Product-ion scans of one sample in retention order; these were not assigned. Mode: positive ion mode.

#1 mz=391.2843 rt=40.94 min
x = np.array([389.7469, 373.4534, 338.4010, 321.8817, 289.2664, 288.3358, 287.3097, 284.0659, 279.1585, 257.3088, 257.2900, 243.9356, 167.0335, 154.1794, 149.0231, 148.1026, 117.9515, 105.0051, 103.0027, 99.9041])
rel_int = np.array([14.6, 12.6, 6.5, 8.3, 5.4, 6.8, 6.8, 23.1, 17.5, 8.7, 17.1, 7.8, 20.5, 6.5, 100.0, 6.4, 6.3, 6.8, 6.0, 6.7])

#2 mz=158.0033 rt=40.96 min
x = np.array([148.0185, 144.0784, 142.9376, 135.8229, 125.0026, 115.0182, 106.9919, 97.0077, 94.9306, 89.9568, 78.9972])
rel_int = np.array([11.3, 5.8, 6.2, 5.8, 94.9, 5.7, 37.7, 100.0, 5.1, 9.9, 13.9])

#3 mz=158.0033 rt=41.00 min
x = np.array([147.1884, 143.8811, 133.1298, 128.9506, 128.8828, 126.9148, 125.0026, 120.0235, 119.9815, 106.9920, 106.8582, 97.0077, 94.0942, 93.9282, 89.9550, 80.0083, 79.8854, 78.9971, 77.9080, 73.9340, 71.0165, 68.9656, 55.8928])
rel_int = np.array([4.8, 5.6, 5.6, 8.8, 5.1, 6.8, 87.0, 7.0, 5.4, 42.4, 5.4, 100.0, 4.7, 4.5, 10.5, 5.6, 5.8, 15.4, 5.3, 4.7, 8.2, 4.9, 4.7])

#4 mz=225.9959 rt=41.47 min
x = np.array([224.2310, 218.0730, 216.8709, 213.7611, 208.0673, 207.9841, 203.1541, 202.9798, 188.0163, 184.9692, 148.0909, 139.1669, 133.0463, 110.0975, 109.0278, 90.0353, 89.9544, 86.9459, 74.9813, 74.9796, 64.0284, 63.0826, 62.0303])
rel_int = np.array([5.0, 5.4, 5.5, 4.8, 4.9, 7.2, 5.4, 7.2, 4.5, 100.0, 5.2, 5.2, 5.1, 5.1, 4.9, 4.3, 6.9, 4.4, 4.3, 4.7, 5.3, 5.0, 5.7])

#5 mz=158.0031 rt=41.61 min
x = np.array([154.0423, 132.9365, 130.0078, 127.0931, 125.0025, 106.9920, 97.0077, 89.9539, 84.9128, 78.9972, 67.9535, 58.9242])
rel_int = np.array([6.5, 5.9, 6.4, 6.6, 100.0, 45.7, 98.3, 10.4, 5.9, 11.3, 5.4, 5.9])

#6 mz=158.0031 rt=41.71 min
x = np.array([147.9297, 143.8845, 130.0080, 125.0025, 106.9921, 99.8866, 98.8606, 97.0076, 89.9542, 78.9970])
rel_int = np.array([6.4, 7.2, 8.2, 94.6, 44.9, 6.5, 5.8, 100.0, 7.4, 16.8])

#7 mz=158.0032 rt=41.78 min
x = np.array([137.0433, 125.0026, 120.0240, 106.9920, 104.1361, 97.0407, 97.0077, 96.9649, 78.9972, 71.9976, 71.0163, 61.9782])
rel_int = np.array([6.9, 87.0, 9.9, 44.0, 6.4, 8.1, 100.0, 6.6, 19.6, 6.6, 7.1, 5.7])

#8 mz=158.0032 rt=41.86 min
x = np.array([156.1366, 154.0276, 125.0026, 113.9740, 106.9920, 97.0531, 97.0077, 96.0170, 89.9551, 87.8837, 81.0945, 78.9971, 76.9694, 75.9440, 71.0164, 55.0105, 51.9190])
rel_int = np.array([6.2, 5.5, 74.0, 5.8, 34.1, 6.7, 100.0, 4.5, 8.7, 4.7, 5.5, 16.7, 5.0, 7.0, 7.0, 4.7, 4.6])

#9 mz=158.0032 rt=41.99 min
x = np.array([148.0182, 125.0025, 110.1110, 109.8809, 109.0842, 109.0104, 106.9920, 104.1034, 97.0077, 82.0492, 78.9971, 78.0230, 66.0154, 64.9514, 57.9932, 54.9095])
rel_int = np.array([9.2, 89.4, 5.9, 5.5, 6.3, 6.4, 37.8, 6.5, 100.0, 5.7, 16.7, 5.8, 5.6, 6.8, 6.6, 5.3])

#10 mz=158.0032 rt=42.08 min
x = np.array([148.0188, 129.9415, 125.1391, 125.0026, 114.0518, 106.9920, 103.8908, 97.0077, 92.0253, 89.9533, 82.0087, 78.9973])
rel_int = np.array([7.7, 6.8, 6.5, 88.0, 7.2, 37.5, 5.8, 100.0, 6.3, 10.8, 5.4, 12.8])

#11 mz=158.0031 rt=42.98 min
x = np.array([149.0089, 148.0182, 125.0025, 114.8774, 106.9920, 106.0906, 97.9931, 97.0077, 95.8710, 89.9488, 85.8861, 78.9969, 77.9299, 63.9945, 63.9720, 58.9403])
rel_int = np.array([6.9, 7.7, 93.6, 7.0, 33.5, 6.7, 7.4, 100.0, 6.9, 10.6, 6.3, 13.9, 6.2, 6.2, 7.2, 6.6])

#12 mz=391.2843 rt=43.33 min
x = np.array([389.7840, 368.6672, 305.2731, 284.0653, 279.1594, 264.0746, 259.8741, 257.3093, 257.2715, 257.2087, 226.0692, 210.2453, 167.0339, 151.1913, 149.1571, 149.0234, 143.8847, 123.0741, 108.9458])
rel_int = np.array([14.7, 6.5, 6.6, 30.2, 20.1, 5.1, 8.1, 10.0, 6.5, 11.8, 7.0, 6.8, 24.0, 6.3, 6.3, 100.0, 8.4, 5.8, 7.4])

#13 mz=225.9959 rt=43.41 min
x = np.array([215.0298, 211.9779, 198.0617, 184.9692, 184.9345, 184.0041, 151.1566, 147.9335, 137.9644, 119.0244, 112.1123, 111.9909, 79.9279, 70.0521, 65.0393, 56.9928, 52.0705])
rel_int = np.array([7.1, 4.9, 5.5, 100.0, 5.9, 5.3, 4.8, 4.7, 4.8, 5.7, 6.1, 4.9, 4.7, 5.1, 4.3, 4.9, 5.0])

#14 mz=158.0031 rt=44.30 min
x = np.array([141.9743, 126.1323, 125.0026, 119.0883, 118.1566, 106.9920, 99.9984, 97.0077, 89.9448, 84.9701, 78.9972, 69.0583, 58.9779, 56.0657, 56.0084, 55.8930, 54.0824])
rel_int = np.array([6.9, 6.1, 73.9, 6.0, 6.5, 30.4, 6.3, 100.0, 10.5, 5.9, 15.1, 5.8, 7.0, 6.4, 5.7, 7.1, 5.4])

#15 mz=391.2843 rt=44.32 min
x = np.array([389.7794, 389.7535, 369.7227, 353.7457, 346.6623, 335.1633, 326.3312, 326.3213, 325.1821, 305.0358, 284.0654, 283.1407, 279.1591, 276.0471, 257.3155, 257.3025, 235.8071, 218.7630, 210.0560, 167.0339, 149.0234, 134.8597, 123.8413])
rel_int = np.array([14.2, 9.0, 6.5, 5.3, 5.5, 7.3, 4.5, 5.0, 6.3, 5.1, 24.9, 5.5, 14.4, 6.8, 5.5, 7.3, 5.7, 5.3, 5.6, 26.1, 100.0, 5.1, 6.7])

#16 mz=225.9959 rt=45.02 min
x = np.array([213.8136, 208.0754, 202.9792, 187.9993, 184.9693, 157.0092, 153.9084, 143.8752, 136.0063, 117.0070, 96.0243, 82.0176, 58.9769, 50.0734])
rel_int = np.array([4.8, 4.9, 6.7, 4.5, 100.0, 4.9, 5.4, 5.4, 4.3, 6.8, 4.7, 5.8, 4.8, 4.5])

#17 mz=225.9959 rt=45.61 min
x = np.array([217.1903, 202.9789, 190.2149, 188.1739, 184.9691, 157.8508, 154.0490, 150.1946, 146.9217, 141.1066, 140.9473, 128.0840, 116.9869, 111.1311, 107.0637, 89.9444, 58.9748])
rel_int = np.array([5.5, 7.1, 5.3, 5.0, 100.0, 5.3, 4.7, 4.7, 4.9, 5.2, 5.0, 4.5, 5.4, 5.0, 5.6, 9.7, 4.7])

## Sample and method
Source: Microbacterium testaceum
Sample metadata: strain: KRD174
Data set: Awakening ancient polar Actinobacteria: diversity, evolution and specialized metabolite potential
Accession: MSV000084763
